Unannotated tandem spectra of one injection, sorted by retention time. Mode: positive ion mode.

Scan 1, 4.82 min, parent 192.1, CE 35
++++, over 60%: [151.0]
++, 5 to 25%: [150.2]
+, up to 5%: [152.1]

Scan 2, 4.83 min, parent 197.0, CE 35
++++, over 60%: [151.0]

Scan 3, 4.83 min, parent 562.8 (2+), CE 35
++++, over 60%: [533.6]
+++, 25 to 60%: [534.4]
++, 5 to 25%: [400.5,432.5,475.1,476.1,484.1,531.6,532.6,535.1,553.4,554.1,856.5,857.5]
+, up to 5%: [210.2,307.3,441.2,498.1,540.7,799.4,858.5,896.5]

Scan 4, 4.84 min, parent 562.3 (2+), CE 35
++++, over 60%: [533.3,534.1]
+++, 25 to 60%: [531.6]
++, 5 to 25%: [210.2,307.3,400.5,401.4,432.3,433.0,441.2,442.1,475.1,476.1,484.0,535.0,553.6,554.6,799.5,856.5,857.5,858.5]
+, up to 5%: [540.5]

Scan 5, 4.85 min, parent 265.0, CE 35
++++, over 60%: [224.0]
++, 5 to 25%: [225.0,241.8]
+, up to 5%: [242.8]

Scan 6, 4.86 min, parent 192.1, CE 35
++++, over 60%: [151.1]
++, 5 to 25%: [150.2]
+, up to 5%: [152.1]

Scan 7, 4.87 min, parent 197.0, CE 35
++++, over 60%: [151.0]

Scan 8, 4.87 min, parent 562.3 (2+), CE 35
++++, over 60%: [533.7]
+++, 25 to 60%: [534.6]
++, 5 to 25%: [400.5,432.6,475.2,476.2,484.1,531.7,532.8,553.4,554.1,799.5,856.5,857.5]
+, up to 5%: [307.2,343.6,401.4,441.2,540.5,800.6,858.5,896.5]

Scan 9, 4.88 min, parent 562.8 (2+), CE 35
++++, over 60%: [533.6]
+++, 25 to 60%: [534.4]
++, 5 to 25%: [400.5,401.5,432.2,433.0,475.1,531.6,553.6,799.4,856.5,857.6]
+, up to 5%: [307.3,441.2,476.3,484.0,498.2,532.5,540.4,554.6,800.4,858.5]

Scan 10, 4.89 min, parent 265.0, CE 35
++++, over 60%: [224.0]
++, 5 to 25%: [225.0,241.8]
+, up to 5%: [242.9]

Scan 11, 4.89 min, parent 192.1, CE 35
++++, over 60%: [151.0]
++, 5 to 25%: [150.1]
+, up to 5%: [152.1]

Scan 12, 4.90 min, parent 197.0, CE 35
++++, over 60%: [151.0]

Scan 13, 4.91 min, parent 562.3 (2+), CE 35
++++, over 60%: [533.4,534.1]
+++, 25 to 60%: [400.5,553.6]
++, 5 to 25%: [307.3,343.3,401.5,432.6,441.1,442.0,475.1,476.1,484.1,531.4,532.1,535.1,540.5,799.4,856.5,857.5,858.5]
+, up to 5%: [554.6]

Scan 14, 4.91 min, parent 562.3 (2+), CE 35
++++, over 60%: [533.4,534.1]
+++, 25 to 60%: [400.6,531.6,856.5]
++, 5 to 25%: [307.3,401.5,432.5,433.6,441.5,475.1,476.1,484.2,532.5,535.0,553.6,554.5,799.4,800.5,857.5,858.5,896.6]

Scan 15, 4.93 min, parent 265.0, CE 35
++++, over 60%: [224.0]
++, 5 to 25%: [225.0,241.8]
+, up to 5%: [242.9]

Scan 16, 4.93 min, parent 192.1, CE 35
++++, over 60%: [151.0]
++, 5 to 25%: [150.1]
+, up to 5%: [152.1]

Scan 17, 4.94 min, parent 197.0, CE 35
++++, over 60%: [151.1]

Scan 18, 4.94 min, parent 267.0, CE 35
++++, over 60%: [225.0,226.0]
++, 5 to 25%: [224.2,227.0,242.9,243.9]
+, up to 5%: [242.0]

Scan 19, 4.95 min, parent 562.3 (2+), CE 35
++++, over 60%: [533.4,534.1]
+++, 25 to 60%: [400.5,531.6]
++, 5 to 25%: [307.4,432.6,441.8,475.1,476.1,483.9,532.6,535.0,540.5,553.7,554.6,799.4,856.5,857.5,858.5]
+, up to 5%: [401.6,433.6,441.0]

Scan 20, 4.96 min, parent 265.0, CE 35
++++, over 60%: [223.9]
++, 5 to 25%: [225.0,241.8]
+, up to 5%: [243.0]

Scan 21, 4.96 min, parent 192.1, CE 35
++++, over 60%: [151.0]
++, 5 to 25%: [150.1]
+, up to 5%: [152.0]

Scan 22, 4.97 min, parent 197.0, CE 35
++++, over 60%: [151.0]

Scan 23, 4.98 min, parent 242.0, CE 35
++++, over 60%: [224.0]
++, 5 to 25%: [242.0]
+, up to 5%: [225.0]

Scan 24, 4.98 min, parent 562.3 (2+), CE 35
++++, over 60%: [533.4,534.1]
++, 5 to 25%: [307.3,343.5,400.5,401.5,432.5,441.1,475.1,476.1,531.3,532.1,534.9,553.6,799.5,856.4,857.5,858.5]
+, up to 5%: [210.2,370.9,554.5,800.4]

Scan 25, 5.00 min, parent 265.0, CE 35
++++, over 60%: [224.0]
++, 5 to 25%: [225.0,241.8]
+, up to 5%: [242.9]

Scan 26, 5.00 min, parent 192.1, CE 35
++++, over 60%: [151.0]
+++, 25 to 60%: [150.0]
++, 5 to 25%: [152.0]

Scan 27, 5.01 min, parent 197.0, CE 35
++++, over 60%: [151.0]

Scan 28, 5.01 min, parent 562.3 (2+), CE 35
++++, over 60%: [533.7]
++, 5 to 25%: [400.6,432.4,474.9,475.8,531.7,532.6,534.7,553.4,554.1,856.5,857.6]
+, up to 5%: [307.2,433.3,441.2,442.1,483.8,535.6,540.5,799.4,858.5,896.5]

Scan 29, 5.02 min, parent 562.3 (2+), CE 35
++++, over 60%: [533.7]
+++, 25 to 60%: [534.6]
++, 5 to 25%: [307.3,400.5,401.6,432.6,475.1,476.1,531.6,532.6,553.5,554.4,799.4,856.5,857.5]
+, up to 5%: [210.2,427.2,441.3,483.8,540.7,800.4,858.6]

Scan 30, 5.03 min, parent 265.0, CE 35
++++, over 60%: [224.0]
++, 5 to 25%: [225.0,241.8]
+, up to 5%: [242.9]

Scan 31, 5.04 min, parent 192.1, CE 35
++++, over 60%: [151.1]
+++, 25 to 60%: [150.1]
++, 5 to 25%: [152.1]

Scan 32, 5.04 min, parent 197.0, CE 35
++++, over 60%: [151.0]

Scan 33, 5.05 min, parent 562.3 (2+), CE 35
++++, over 60%: [533.4,534.1]
+++, 25 to 60%: [400.5,531.5,553.6,856.6]
++, 5 to 25%: [307.3,343.6,432.6,433.6,441.4,475.0,475.9,483.9,498.2,532.5,535.0,541.2,554.6,799.6,857.6,858.5]

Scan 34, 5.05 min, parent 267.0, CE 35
++++, over 60%: [225.0,226.0]
++, 5 to 25%: [224.2,227.1,243.0,243.9]
+, up to 5%: [242.2,245.0,249.1]

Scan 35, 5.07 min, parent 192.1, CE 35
++++, over 60%: [150.0,151.0]
+++, 25 to 60%: [152.0]

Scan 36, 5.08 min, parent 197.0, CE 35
++++, over 60%: [151.0]

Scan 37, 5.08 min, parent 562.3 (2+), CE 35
++++, over 60%: [533.6]
++, 5 to 25%: [307.2,400.6,432.6,475.1,476.1,484.1,531.5,534.6,553.6,799.5,856.5,857.6,896.6]
+, up to 5%: [401.6,427.5,441.2,484.9,498.2,532.5,541.2,858.5]

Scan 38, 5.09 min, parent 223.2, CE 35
++++, over 60%: [112.1]
++, 5 to 25%: [183.0]
+, up to 5%: [181.2,182.3,201.0]

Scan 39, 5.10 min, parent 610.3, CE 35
++++, over 60%: [397.3,448.3]
+++, 25 to 60%: [398.3]
++, 5 to 25%: [195.2,236.2,365.2,368.3,396.6,436.2,449.3,497.9,577.4,578.3,592.3]
+, up to 5%: [174.1,224.3,366.2,369.3,381.3,399.3,437.3,591.3]

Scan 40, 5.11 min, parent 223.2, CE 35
++++, over 60%: [112.1]
++, 5 to 25%: [183.1]
+, up to 5%: [181.2,182.1]

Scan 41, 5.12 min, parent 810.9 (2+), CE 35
++++, over 60%: [736.6]
+++, 25 to 60%: [679.8,680.5]
++, 5 to 25%: [666.1,722.4,723.2,727.9,737.5,788.2,793.5,1065.6,1164.6,1165.6,1221.7]
+, up to 5%: [681.5,789.1,994.4,995.3,1066.5,1067.5,1166.7,1222.7]

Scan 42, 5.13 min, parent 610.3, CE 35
++++, over 60%: [397.2,448.3]
++, 5 to 25%: [195.2,236.2,365.3,368.3,398.4,436.3,449.3,577.4,578.4]
+, up to 5%: [174.4,196.2,348.4,366.3,369.2,399.5,434.2,437.1,450.4,591.3,592.3]

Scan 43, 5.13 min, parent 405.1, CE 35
++++, over 60%: [294.1]
+++, 25 to 60%: [295.2]
++, 5 to 25%: [311.8]
+, up to 5%: [312.8,387.3]

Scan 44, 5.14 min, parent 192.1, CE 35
++++, over 60%: [150.0,151.0]
+++, 25 to 60%: [152.1]
+, up to 5%: [115.1,147.1,168.1,169.0,170.3,171.4,173.2,175.0]

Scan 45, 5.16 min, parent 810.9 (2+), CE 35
++++, over 60%: [736.7]
+++, 25 to 60%: [679.8,680.6]
++, 5 to 25%: [666.0,722.6,727.8,737.5,788.1,789.2,793.2,1065.6,1066.6,1164.6,1165.6,1221.6]
+, up to 5%: [308.2,667.0,681.5,794.2,994.4,1167.7,1222.6]

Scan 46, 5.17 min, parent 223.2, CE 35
++++, over 60%: [112.1]
+, up to 5%: [183.1,207.3]

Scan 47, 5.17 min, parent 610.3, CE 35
++++, over 60%: [397.2,448.3]
++, 5 to 25%: [195.1,236.2,365.3,366.4,368.3,398.3,399.3,436.2,449.3,577.3,578.3]
+, up to 5%: [336.3,369.3,395.2,434.3,437.3,450.3,579.4,591.6,592.4]

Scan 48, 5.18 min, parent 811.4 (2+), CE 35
++++, over 60%: [736.6]
+++, 25 to 60%: [680.1]
++, 5 to 25%: [665.8,666.6,681.1,722.6,727.7,737.6,788.2,789.1,793.7,994.6,1065.5,1164.6,1165.6,1221.6,1222.5]
+, up to 5%: [456.4,794.5,1066.6,1166.6,1223.5]

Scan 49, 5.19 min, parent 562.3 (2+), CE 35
++++, over 60%: [533.4,534.1]
++, 5 to 25%: [307.4,400.3,401.2,432.4,433.6,441.2,475.0,476.0,484.2,498.1,531.4,532.3,535.0,541.0,553.5,554.3,799.6,856.5,857.6,858.5]

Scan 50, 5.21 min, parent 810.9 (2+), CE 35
++++, over 60%: [736.6]
+++, 25 to 60%: [680.1]
++, 5 to 25%: [666.1,680.9,722.7,727.7,737.6,787.9,788.5,793.6,1065.4,1066.5,1164.6,1165.6,1221.6]
+, up to 5%: [308.3,439.3,667.0,723.5,994.6,1166.7,1222.7]

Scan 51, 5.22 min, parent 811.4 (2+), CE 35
++++, over 60%: [736.6]
+++, 25 to 60%: [679.9,680.6]
++, 5 to 25%: [665.9,666.6,681.5,722.4,723.2,737.6,788.2,793.8,1065.5,1066.6,1164.5,1165.6,1221.6]
+, up to 5%: [727.7,789.2,792.9,994.4,1166.7,1222.7]

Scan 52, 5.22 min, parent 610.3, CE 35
++++, over 60%: [397.2,448.3]
+++, 25 to 60%: [398.3]
++, 5 to 25%: [195.1,236.1,365.2,368.2,436.1,449.3,577.3,578.4]
+, up to 5%: [174.2,215.2,224.2,366.3,369.1,395.5,399.3,434.1,437.3,450.3,592.3]

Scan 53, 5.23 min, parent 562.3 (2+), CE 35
++++, over 60%: [533.6]
+++, 25 to 60%: [534.6]
++, 5 to 25%: [370.8,400.6,432.1,433.1,441.1,474.8,475.5,484.7,531.6,532.5,553.6,799.5,800.5,856.5,857.4]
+, up to 5%: [319.0,466.6,476.4,498.0,525.6]

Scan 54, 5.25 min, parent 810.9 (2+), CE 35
++++, over 60%: [680.1,736.3,737.1]
+++, 25 to 60%: [666.2,788.6,1164.6]
++, 5 to 25%: [681.0,722.4,723.3,727.6,729.0,738.1,787.9,793.3,794.0,994.5,995.5,1065.5,1066.5,1165.6,1221.6,1222.7]

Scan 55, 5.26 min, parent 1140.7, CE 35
++++, over 60%: [1081.6]
+++, 25 to 60%: [1082.7,1121.7]
++, 5 to 25%: [1010.6,1083.7,1084.7,1122.6,1123.6]
+, up to 5%: [1053.7,1054.7,1111.7]

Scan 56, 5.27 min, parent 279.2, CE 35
++++, over 60%: [133.1]
++, 5 to 25%: [115.2,116.2,147.2]
+, up to 5%: [205.0,249.2]

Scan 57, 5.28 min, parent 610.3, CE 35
++++, over 60%: [397.3,448.3]
++, 5 to 25%: [195.2,236.2,365.2,368.4,396.3,398.3,399.4,436.2,449.4,577.4,578.4]
+, up to 5%: [174.1,336.3,366.3,381.5,395.3,434.2,437.3,450.3,592.3]

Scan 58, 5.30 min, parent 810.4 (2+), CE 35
++++, over 60%: [680.1,736.6]
++, 5 to 25%: [666.1,667.1,681.1,722.6,737.6,788.1,793.0,1065.4,1066.5,1164.6,1165.6,1221.6,1222.7]
+, up to 5%: [538.4,671.4,723.5,727.7,793.8,994.5,1166.4]

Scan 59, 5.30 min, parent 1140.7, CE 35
++++, over 60%: [1081.7]
+++, 25 to 60%: [1082.6,1121.7]
++, 5 to 25%: [1083.6,1084.8,1122.7,1123.7]
+, up to 5%: [1010.7,1011.6,1053.5,1054.6,1078.6,1111.6,1124.7]

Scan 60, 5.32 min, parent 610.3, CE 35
++++, over 60%: [397.2,448.2]
++, 5 to 25%: [195.1,236.3,365.4,368.3,398.3,436.4,449.2,511.0,512.2,577.2,578.4]
+, up to 5%: [174.1,366.2,380.5,399.4,434.3,437.4,450.2,513.1,591.4]

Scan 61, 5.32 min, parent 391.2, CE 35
++++, over 60%: [147.2,149.1,293.1]
+++, 25 to 60%: [167.1]
++, 5 to 25%: [130.0,260.5,279.0,292.4]
+, up to 5%: [150.1]

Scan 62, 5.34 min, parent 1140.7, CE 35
++++, over 60%: [1081.7]
+++, 25 to 60%: [1082.7,1121.7]
++, 5 to 25%: [1083.7,1084.8,1122.7,1123.6]
+, up to 5%: [914.5,1010.6,1011.6,1053.7,1054.7,1111.5,1112.8,1124.7]

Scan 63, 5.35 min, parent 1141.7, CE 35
++++, over 60%: [1081.6]
+++, 25 to 60%: [1082.6,1083.6,1121.6,1122.6]
++, 5 to 25%: [1084.7,1123.7]
+, up to 5%: [1010.6,1011.7,1053.6,1054.6,1111.6,1112.5,1124.8]

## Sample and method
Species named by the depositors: Solanum melongena
Acquired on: LTQ-FT (Thermo Fisher Scientific)
Sample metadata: tissue: fruit; cultivar: Senryounigou; organism: Solanum melongena
Project: Comparison of metabolites among eggplant fruit tissues
Repository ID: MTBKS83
